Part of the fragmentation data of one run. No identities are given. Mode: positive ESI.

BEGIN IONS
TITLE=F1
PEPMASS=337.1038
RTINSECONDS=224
337.1066 100
335.2161 26
278.1011 15
209.0752 14
255.0933 14
319.2831 14
222.0903 13
335.1714 13
179.1074 12
221.0125 12
175.1352 12
260.9535 12
141.0915 10
240.0679 10
283.1714 10
153.0522 10
239.0832 10
139.1143 9
179.0200 9
226.0661 9
170.1427 9
177.9653 9
229.0496 9
157.1319 8
201.1496 8
211.0187 8
239.0209 8
267.1859 8
END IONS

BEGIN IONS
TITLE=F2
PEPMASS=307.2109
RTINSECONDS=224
307.2110 100
171.0118 42
223.1176 18
155.0195 13
239.1113 11
153.0024 10
121.0124 10
79.0532 7
289.2722 6
289.1827 6
237.0828 6
137.0055 6
224.1195 6
139.0235 5
172.0184 5
107.0719 5
172.9902 4
305.1732 4
271.1894 4
173.1333 3
112.0854 3
143.9983 3
264.1172 3
305.2449 3
119.0047 3
123.0777 3
89.0684 3
143.0970 3
END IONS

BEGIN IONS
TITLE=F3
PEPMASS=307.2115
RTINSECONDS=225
307.2120 100
171.0129 32
155.0189 20
223.1175 11
137.0081 9
239.1098 9
153.0041 6
172.0143 5
139.0265 4
156.0194 4
121.0099 3
173.0130 3
154.0048 3
305.1675 3
273.1854 2
291.1873 2
107.0693 2
145.1248 2
127.0771 2
157.0161 2
227.1020 2
221.0663 2
85.0604 2
79.0589 2
255.0882 2
170.1687 2
264.1536 2
301.8487 2
END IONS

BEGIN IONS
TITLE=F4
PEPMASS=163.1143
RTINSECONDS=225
151.0664 100
160.0710 89
149.0644 53
163.1145 49
137.0578 33
161.0713 30
161.0376 25
161.1066 24
128.0483 22
117.0063 21
145.1040 21
129.0329 19
146.0602 19
142.0635 19
116.0309 16
81.0333 15
101.0883 13
144.0593 13
79.0214 13
107.0485 13
123.0423 12
126.0803 12
138.0039 12
75.0251 11
117.0554 10
144.0916 9
149.0175 8
END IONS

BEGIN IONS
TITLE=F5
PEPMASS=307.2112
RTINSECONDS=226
307.2117 100
171.0139 40
153.0037 12
223.1121 10
155.0178 9
137.0099 8
239.1093 7
291.1985 6
121.0118 5
227.1006 4
305.1654 4
172.0132 3
173.0188 3
139.0260 3
221.0918 3
240.1177 3
241.1154 3
119.0005 3
172.9910 3
288.9203 3
163.1142 2
250.0033 2
139.1119 2
158.0531 2
175.0268 2
164.0144 2
246.9894 2
280.1498 2
END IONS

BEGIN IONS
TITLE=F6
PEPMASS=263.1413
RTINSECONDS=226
200.1000 100
263.1414 35
209.1012 23
158.0486 22
241.0980 19
167.0561 17
221.1073 17
95.0849 14
125.0188 13
149.0524 13
163.9965 12
86.0670 11
137.0645 11
185.0494 11
197.9727 10
123.0399 10
83.0896 9
241.1342 9
99.0439 9
75.0432 9
183.0471 9
207.0971 9
239.1133 9
255.0882 9
133.0098 8
143.0065 8
159.0519 8
193.0143 8
END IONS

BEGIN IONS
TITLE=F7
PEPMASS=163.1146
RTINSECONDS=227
160.0726 100
163.1150 93
137.0559 87
149.0645 65
151.0688 57
140.0558 38
117.0571 34
144.0632 27
93.0357 26
151.0267 26
160.0489 25
104.0196 25
127.0392 25
156.9947 25
147.1060 23
150.0458 22
150.0668 21
107.0130 18
141.0215 18
108.9595 17
75.0697 14
139.9861 14
145.1065 14
107.0531 14
122.0537 14
151.1602 12
END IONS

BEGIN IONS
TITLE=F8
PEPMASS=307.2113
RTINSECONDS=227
307.2115 100
171.0133 80
155.0181 36
223.1174 26
239.1119 25
137.0093 19
153.0023 15
224.1175 9
122.0160 8
172.0198 8
138.0079 7
139.0240 6
216.0926 6
135.0002 6
222.0988 6
107.0650 6
195.0046 5
154.9942 5
261.1435 5
127.0744 5
173.1835 5
189.0225 5
141.0947 5
305.1730 5
223.0809 5
280.9746 5
264.0147 4
221.0954 4
END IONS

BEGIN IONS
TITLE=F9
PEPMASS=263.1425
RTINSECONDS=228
200.0991 100
263.1420 25
201.0987 22
191.0892 16
125.0118 15
158.0548 12
167.0418 9
209.1054 7
211.0072 7
107.0021 6
99.0441 6
219.0098 6
151.0407 6
192.0915 6
239.0607 5
123.9991 5
120.9768 5
229.1537 5
153.0037 5
155.0136 5
245.1019 5
181.1266 4
79.0578 4
97.0654 4
147.1063 4
161.9982 4
242.1486 4
171.0082 4
END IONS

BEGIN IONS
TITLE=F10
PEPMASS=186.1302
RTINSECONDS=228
163.1143 100
186.1306 80
181.1246 71
164.1170 17
145.1025 15
127.0924 10
75.0260 8
164.0593 7
93.0359 3
117.0755 3
END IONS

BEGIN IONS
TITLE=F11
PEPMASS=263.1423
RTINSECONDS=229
200.0979 100
158.0511 40
263.1412 37
125.0079 21
201.0971 20
172.9903 12
116.0026 11
192.0933 11
172.1919 10
163.1200 10
182.0872 10
191.1036 10
257.0597 10
220.9721 10
229.1322 10
200.0629 9
103.0927 9
171.1400 9
94.0707 9
167.0564 9
187.0771 8
115.0757 8
146.0043 8
196.9964 8
186.9956 7
241.0907 7
245.1360 7
259.0956 7
END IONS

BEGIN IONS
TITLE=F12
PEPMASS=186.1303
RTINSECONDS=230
163.1150 100
186.1299 80
181.1242 58
145.1040 13
127.0927 9
164.1174 8
75.0251 6
182.1252 6
93.0350 5
146.1049 3
END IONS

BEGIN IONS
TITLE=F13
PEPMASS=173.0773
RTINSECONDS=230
173.0788 100
150.0115 32
152.0659 9
93.0684 9
171.0659 9
115.0349 9
136.1264 9
115.0734 8
149.9368 7
149.0079 7
151.0187 6
149.0257 6
154.9981 5
END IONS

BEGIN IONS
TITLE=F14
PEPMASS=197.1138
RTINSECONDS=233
197.1133 100
75.0423 12
128.0349 11
181.0138 10
102.0117 10
95.0160 9
193.0289 9
154.9370 9
190.9637 9
190.9919 9
156.0624 8
95.0839 8
144.9818 8
179.0864 8
186.9955 8
151.0704 7
174.9862 7
91.0548 7
151.9771 7
161.0580 7
124.9330 6
150.9708 6
180.1139 6
157.0456 6
164.8181 5
END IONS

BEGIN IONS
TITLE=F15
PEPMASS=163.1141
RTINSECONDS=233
163.1144 100
149.0647 84
160.0708 34
137.0544 32
151.0650 16
107.0183 14
120.9957 10
140.0500 10
121.0684 9
145.1074 9
152.0489 9
118.0252 7
118.0557 6
128.0630 6
122.0576 6
150.9853 6
81.0231 5
135.0818 5
146.0691 5
END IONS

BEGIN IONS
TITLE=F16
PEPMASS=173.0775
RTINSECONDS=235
173.0793 100
150.0148 72
162.0701 41
149.9366 39
139.1118 36
95.0925 17
119.0874 16
149.0703 16
151.0687 15
163.0717 14
113.0945 13
139.0709 13
86.0034 12
119.0136 12
135.9654 11
151.0222 11
105.0195 11
157.0853 10
160.0291 10
81.0570 9
131.0280 9
161.0730 9
153.0894 9
148.0198 8
157.1190 8
125.9837 8
131.9889 6
130.0743 5
END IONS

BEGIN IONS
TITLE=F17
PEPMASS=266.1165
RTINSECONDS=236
266.1166 100
249.1807 29
243.0963 26
205.0548 19
125.0195 19
151.0733 19
174.9993 19
227.1451 17
139.1079 17
242.7256 17
130.0201 15
174.0004 15
224.0907 15
236.0227 15
154.9950 14
248.1866 14
261.1108 14
223.1185 14
137.0607 13
211.1671 13
178.0787 13
200.0809 13
204.0771 13
213.0483 13
219.1748 13
237.0745 13
155.0667 12
167.0289 12
END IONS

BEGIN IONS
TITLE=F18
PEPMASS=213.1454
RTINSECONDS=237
213.1452 100
195.1189 24
131.0824 14
143.9937 14
142.0386 10
149.0438 10
183.0306 10
85.0237 9
85.0632 9
175.0268 8
98.1025 8
86.0596 8
132.9616 8
109.1002 7
133.0631 7
206.1236 7
79.0242 7
181.0830 7
135.0781 7
152.0814 7
125.0592 6
134.9950 6
172.9106 6
83.0220 6
95.0427 6
169.0325 5
141.0466 5
167.0122 5
END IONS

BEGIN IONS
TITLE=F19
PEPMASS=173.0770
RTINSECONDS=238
173.0795 100
150.0136 29
155.1413 24
142.0399 10
132.0025 9
163.0768 8
109.1025 8
157.1103 7
134.9747 7
74.9280 6
84.9572 6
149.9420 6
151.9726 6
149.1140 5
END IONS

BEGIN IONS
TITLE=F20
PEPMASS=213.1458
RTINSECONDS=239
213.1433 100
200.0964 24
195.1148 15
151.0805 12
181.1104 12
180.0911 11
94.0803 10
146.0415 10
193.9927 10
161.0485 10
172.0742 9
201.1022 9
191.0936 8
106.9987 8
195.1777 8
172.9695 7
133.9614 7
162.0074 7
203.0128 7
171.0178 6
171.1313 6
189.9908 6
194.1003 6
124.0076 6
143.9975 6
156.9787 6
83.0505 5
173.1195 5
END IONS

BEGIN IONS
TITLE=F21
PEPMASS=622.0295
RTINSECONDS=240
622.0294 100
292.9138 7
493.9934 7
482.9590 6
455.9863 6
393.9716 6
333.9454 5
247.9364 5
540.0054 5
267.1472 5
245.9396 5
265.9348 4
508.5542 4
259.1214 4
315.1174 4
335.0184 4
476.0006 4
519.1353 4
530.1828 4
331.2126 4
604.7484 4
351.2126 4
201.8861 3
131.0029 3
295.8567 3
297.2718 3
520.4025 3
322.9025 3
END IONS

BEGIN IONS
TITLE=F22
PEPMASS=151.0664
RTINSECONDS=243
151.0668 100
149.0644 90
137.0532 89
146.0293 36
121.9893 31
139.0548 26
140.9565 24
107.0652 22
75.0438 21
119.0428 21
135.0951 20
148.0573 20
128.9843 17
122.0931 11
139.8298 9
END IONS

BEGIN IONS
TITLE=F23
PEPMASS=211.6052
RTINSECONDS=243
200.0986 100
159.0522 24
162.0057 23
183.1361 20
136.0226 18
144.0003 18
147.0671 17
99.0798 15
150.9751 15
185.9481 15
210.1008 14
84.9612 14
102.9681 13
114.9989 13
177.1146 13
184.1376 13
127.0754 12
178.0712 12
142.0859 12
160.0490 12
201.0960 12
171.0043 11
171.1348 11
178.7943 11
93.0324 10
152.0200 10
100.9916 9
156.0161 9
END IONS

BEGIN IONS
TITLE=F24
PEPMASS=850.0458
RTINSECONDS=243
808.0003 100
850.0569 59
675.9808 23
809.0186 16
807.9180 12
694.0033 11
675.3088 10
185.0892 10
563.9697 9
439.9412 9
846.0712 9
219.0536 7
155.0788 7
810.6262 7
839.1583 7
421.6694 7
697.8691 7
784.9847 7
810.0059 7
190.0059 7
439.2426 7
765.9468 7
277.9655 6
675.9424 6
368.9735 6
239.1711 6
394.2574 6
432.2865 6
END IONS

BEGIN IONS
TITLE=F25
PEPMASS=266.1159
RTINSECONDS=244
201.1039 100
175.0027 52
243.1000 51
205.1188 51
247.1696 43
156.9917 39
231.1421 34
175.0813 33
169.1605 28
193.1211 26
231.0995 26
210.1122 24
213.0042 23
151.0782 23
125.0557 20
160.0473 20
141.0518 20
191.9788 20
203.1821 20
125.0212 19
85.1028 19
107.0839 19
111.1195 19
127.1105 17
239.0488 17
246.9269 17
87.0442 17
129.0682 17
END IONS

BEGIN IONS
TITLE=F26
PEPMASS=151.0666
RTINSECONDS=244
149.0625 100
128.0483 98
151.0637 88
137.0570 75
119.0363 56
137.0354 56
98.0084 55
125.0579 50
89.0586 47
109.0084 47
138.0384 44
123.9726 42
95.0820 41
107.0167 39
83.0836 34
109.0962 34
129.9824 25
END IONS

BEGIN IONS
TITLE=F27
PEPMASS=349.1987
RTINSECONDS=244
349.1946 100
185.0957 70
347.1871 57
307.2089 32
171.0145 21
186.0912 19
223.1149 14
308.2159 11
210.0836 10
269.1583 10
249.1102 10
255.1045 10
137.0786 9
112.9905 8
179.0742 8
243.0516 8
158.0563 7
239.1197 7
197.1004 7
203.1091 7
262.1335 7
95.0816 7
155.0668 7
207.0992 7
271.0699 7
139.0015 6
151.1100 6
307.1338 6
END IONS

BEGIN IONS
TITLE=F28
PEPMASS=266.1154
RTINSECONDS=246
266.1153 100
202.0962 32
151.0745 31
249.1862 30
243.0962 30
175.0002 28
200.1017 27
221.1155 22
179.1048 19
195.1444 18
213.0879 16
139.1151 15
156.9901 14
244.1039 14
197.2030 12
223.1677 12
224.0695 12
251.0162 12
97.0171 12
193.0978 12
209.1243 11
150.8696 11
154.0378 11
226.1697 11
136.0598 10
251.1873 10
221.0725 10
111.0777 10
END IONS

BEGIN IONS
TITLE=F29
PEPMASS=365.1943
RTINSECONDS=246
365.1898 100
363.1752 27
261.1192 25
263.1366 21
351.1914 20
168.9844 17
307.1854 15
239.0095 14
99.0794 13
121.1073 13
142.9595 13
165.0660 13
306.1796 13
200.0987 13
289.1601 13
322.9874 13
349.0770 13
236.1242 12
211.1151 12
215.1134 12
255.1629 12
291.1509 12
274.1897 12
81.0678 11
263.1687 11
272.0631 11
123.0764 11
128.0797 11
END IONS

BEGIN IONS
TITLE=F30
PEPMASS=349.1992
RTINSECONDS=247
349.1974 100
185.0939 70
347.1785 53
307.2084 38
171.0122 30
201.0995 18
186.0946 14
151.0478 13
270.0819 12
223.1176 11
200.0997 10
149.0308 9
291.1180 9
327.1143 9
229.1064 9
283.0646 9
139.1133 8
268.1638 8
97.0998 8
154.9188 8
186.9417 8
226.1123 8
266.1518 8
154.9671 8
243.0186 8
291.1866 8
154.9982 7
217.0814 7
END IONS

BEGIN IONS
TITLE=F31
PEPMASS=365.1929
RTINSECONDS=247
365.1929 100
149.0250 21
363.1856 21
93.0688 19
293.1643 17
293.1330 14
277.1367 13
263.1501 13
209.1090 13
171.9839 12
237.1110 12
235.1353 11
165.0929 11
363.1393 11
89.0627 11
271.9885 11
204.0751 10
279.1178 10
324.9416 10
191.0733 10
288.9603 10
307.1469 10
100.0498 9
125.0242 9
127.0378 9
142.0961 9
157.0475 9
201.0067 9
END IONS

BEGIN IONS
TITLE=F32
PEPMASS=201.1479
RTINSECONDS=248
201.1494 100
185.1535 28
141.0617 20
117.1258 17
117.0023 15
151.0465 15
177.9910 13
178.0591 13
191.1721 12
168.9622 11
158.0521 11
170.9713 11
179.0218 11
185.1150 11
161.0324 10
149.1342 9
195.0130 9
123.0841 8
153.9790 8
176.9833 8
166.0443 7
176.9640 5
END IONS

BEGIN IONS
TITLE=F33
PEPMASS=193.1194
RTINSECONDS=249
135.0403 100
193.1194 95
171.0887 66
191.0622 60
89.0520 59
156.0653 53
95.0505 45
166.0147 43
170.0609 43
98.9820 40
167.9755 38
175.1264 36
133.0847 34
151.9325 31
168.9829 29
126.0523 22
END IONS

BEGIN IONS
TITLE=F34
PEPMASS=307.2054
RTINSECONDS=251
305.1694 100
171.0126 74
289.2739 69
163.1117 67
305.1424 55
153.0041 52
223.1206 52
255.0900 52
103.9898 47
295.9145 44
161.1008 40
305.1987 38
101.0626 36
149.1329 36
273.2302 35
259.0054 34
105.0683 33
155.0768 33
131.0942 32
225.0455 32
113.0321 31
175.1168 31
107.0715 29
239.0999 29
243.0595 29
281.0108 29
79.0578 28
138.0084 28
END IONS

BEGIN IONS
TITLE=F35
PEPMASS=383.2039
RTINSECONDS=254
383.2037 100
193.0830 18
381.1837 17
319.2598 15
367.1904 15
183.0374 13
211.0348 12
160.0744 11
165.0507 11
103.0768 10
175.0128 10
381.2432 10
147.0636 10
311.1513 10
345.1355 10
93.0288 9
169.1237 9
296.2237 9
366.2132 9
138.0310 9
251.0905 9
281.0917 9
282.2532 9
329.0894 9
363.1803 9
301.0997 8
303.9250 8
365.1563 8
END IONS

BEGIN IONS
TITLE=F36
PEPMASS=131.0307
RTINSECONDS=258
131.0300 100
113.9671 43
111.0260 32
97.0297 28
122.0181 26
128.0236 25
127.0382 23
99.0049 21
107.0266 21
END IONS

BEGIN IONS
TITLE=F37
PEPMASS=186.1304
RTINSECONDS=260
186.1302 100
163.1126 94
181.1250 70
164.1205 15
75.0264 14
163.0049 13
145.1029 12
121.0647 9
137.0537 8
174.0685 7
181.0946 7
125.0909 6
169.0793 6
101.0548 6
107.0489 6
86.0658 6
183.1202 6
93.0216 5
119.9633 5
161.0776 5
85.0268 5
113.0277 5
167.1030 5
97.0639 5
168.1475 5
136.9512 5
124.1154 4
131.0808 4
END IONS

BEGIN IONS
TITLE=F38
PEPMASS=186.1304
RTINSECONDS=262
186.1316 100
163.1159 67
181.1275 50
145.1028 32
163.9407 26
161.9486 21
122.0323 16
165.0798 16
75.0251 15
77.0092 15
154.0658 14
184.0961 14
83.0495 13
129.9793 12
160.0744 12
165.0070 12
179.9790 12
181.0140 12
85.0618 11
157.8909 11
155.0578 11
167.1361 11
164.1035 10
127.0909 9
149.0938 9
149.1359 9
164.0610 9
150.9719 8
END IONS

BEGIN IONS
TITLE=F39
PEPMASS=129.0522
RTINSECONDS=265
129.0522 100
90.9471 15
111.0814 12
100.0736 10
102.0920 5
END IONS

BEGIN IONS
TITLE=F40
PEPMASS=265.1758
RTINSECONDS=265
265.1779 100
249.0636 21
123.0791 20
194.1034 19
249.1833 15
189.1647 14
244.0535 14
201.1148 13
95.0860 13
242.0635 12
131.9739 12
207.1025 11
243.0682 11
223.1495 11
99.0774 10
143.0276 10
157.0693 10
192.9123 10
181.9019 9
193.0372 9
211.0833 9
139.1126 9
193.1168 9
158.0217 8
247.1741 8
247.2330 8
123.0426 8
208.0763 8
END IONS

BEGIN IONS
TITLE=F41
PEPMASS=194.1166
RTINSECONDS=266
194.1145 100
135.0441 56
93.0246 18
141.0310 16
89.0610 14
183.0091 14
186.1053 14
160.0097 13
170.9669 13
159.0143 13
170.9466 13
92.0355 12
109.0664 12
133.0929 11
162.0648 11
135.1130 10
159.1011 10
190.9450 9
113.9808 9
152.0291 9
177.0929 8
154.8818 7
139.1137 5
END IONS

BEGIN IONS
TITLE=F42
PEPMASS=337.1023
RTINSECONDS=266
335.2187 100
172.0190 21
231.0865 19
165.1228 19
335.0712 18
249.0638 16
235.0875 16
197.0363 15
256.1649 15
185.0750 15
293.1367 15
124.1177 14
189.1684 14
315.0941 14
129.0345 13
179.1065 13
203.1201 13
227.0734 13
267.1946 13
201.1506 13
166.0864 12
187.0314 12
225.0372 12
279.1147 12
319.1429 12
111.0834 12
114.0898 12
144.0908 12
END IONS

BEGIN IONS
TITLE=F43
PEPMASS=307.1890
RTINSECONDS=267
307.1877 100
305.1662 23
117.0930 21
203.1730 15
81.0651 15
215.1431 15
143.0529 13
155.0264 13
178.0599 13
176.1523 13
186.9823 13
245.9888 13
107.0694 11
301.1623 11
141.0950 11
125.1004 10
140.0683 10
214.0987 10
231.0914 10
234.1767 10
284.9584 10
190.1088 10
221.1473 10
236.9978 10
152.0487 9
171.1201 9
181.0398 9
289.1484 9
END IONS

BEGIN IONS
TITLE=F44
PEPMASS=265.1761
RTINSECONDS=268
265.1766 100
137.0602 22
237.0305 13
136.0823 13
249.1713 13
113.9654 12
125.0971 12
139.1147 11
83.0206 11
141.0958 11
202.8958 11
243.0802 11
156.9985 10
151.0746 10
161.0649 9
179.1454 9
228.1505 9
115.0751 9
133.0109 9
127.0437 9
158.0968 9
184.0877 9
75.0455 8
80.0596 8
155.1059 8
179.1031 8
195.1138 8
247.1372 8
END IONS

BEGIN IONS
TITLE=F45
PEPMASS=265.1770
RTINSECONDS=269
265.1757 100
135.1213 18
113.9682 17
206.9924 15
207.0233 13
181.1233 12
155.1133 12
169.8569 12
210.9601 11
250.0270 11
165.1264 10
170.0748 10
233.0697 10
177.0421 10
195.0219 10
147.9982 10
177.0140 10
187.0978 10
109.0278 9
109.1039 9
247.1716 9
111.1170 9
137.0585 9
174.0731 9
179.0004 9
247.0408 8
149.1240 8
212.1649 8
END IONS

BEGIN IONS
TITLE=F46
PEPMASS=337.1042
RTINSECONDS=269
335.2194 100
337.1037 88
123.1082 21
335.1825 19
135.1139 19
153.0525 18
167.0688 17
209.0365 17
294.6966 16
151.1126 15
179.0230 15
199.1169 15
249.1853 15
217.0975 14
207.0495 14
321.1743 14
128.0969 13
179.0681 13
137.0748 13
273.3069 13
95.0480 12
96.0502 12
98.1042 12
137.0561 12
149.0737 12
157.0304 12
256.9060 12
221.0858 12
END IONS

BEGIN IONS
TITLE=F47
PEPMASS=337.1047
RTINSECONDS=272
335.2165 100
337.1005 62
243.0230 10
201.9010 9
285.2300 7
318.2231 7
133.1027 7
263.0880 7
298.0828 7
318.0951 7
300.2220 6
163.0765 6
321.3165 6
255.1589 6
255.1047 5
95.0834 5
137.0598 5
192.0545 5
275.1142 5
277.1575 5
131.9673 5
163.1106 5
209.0623 5
275.0723 5
292.2075 5
309.1516 5
109.9966 5
175.9082 5
END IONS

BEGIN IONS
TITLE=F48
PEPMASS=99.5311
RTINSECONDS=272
97.0274 100
88.0213 77
96.0087 74
87.0048 32
86.0036 25
86.0172 25
77.9972 19
END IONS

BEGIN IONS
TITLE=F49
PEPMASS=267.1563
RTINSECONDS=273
267.1571 100
115.0796 15
142.0972 14
147.0300 14
231.1616 14
232.2007 14
234.1070 14
168.9922 12
217.0387 12
111.0452 11
141.0929 11
180.1043 11
161.0088 11
220.0717 11
237.0975 11
171.0838 11
209.1138 11
137.0567 10
212.1149 10
100.0806 10
226.0151 10
125.0196 9
207.0946 9
213.1650 9
251.1632 9
219.0517 8
227.1239 8
175.9941 7
END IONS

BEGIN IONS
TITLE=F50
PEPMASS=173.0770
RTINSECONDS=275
173.0789 100
150.0123 69
149.9328 22
155.1482 15
167.9518 14
139.1114 13
98.1051 13
128.9810 12
127.0360 11
122.0208 11
131.0819 11
143.0043 11
115.9563 11
120.0233 11
136.1203 10
132.0024 8
156.1433 8
131.0258 8
154.1138 8
84.0773 8
97.0988 8
END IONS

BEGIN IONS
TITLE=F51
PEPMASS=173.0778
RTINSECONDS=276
173.0770 100
150.0150 68
132.0018 18
150.0654 15
151.0174 15
122.0484 13
167.9451 13
100.9967 11
82.0732 11
159.9862 11
119.9537 10
131.9492 8
155.1067 8
85.0659 8
122.0188 8
84.9586 7
88.0135 6
128.0841 6
155.1405 6
137.0915 6
148.9746 5
END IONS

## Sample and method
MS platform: maXis
Run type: blank
Dataset: CalTech murine model autism study
Keywords: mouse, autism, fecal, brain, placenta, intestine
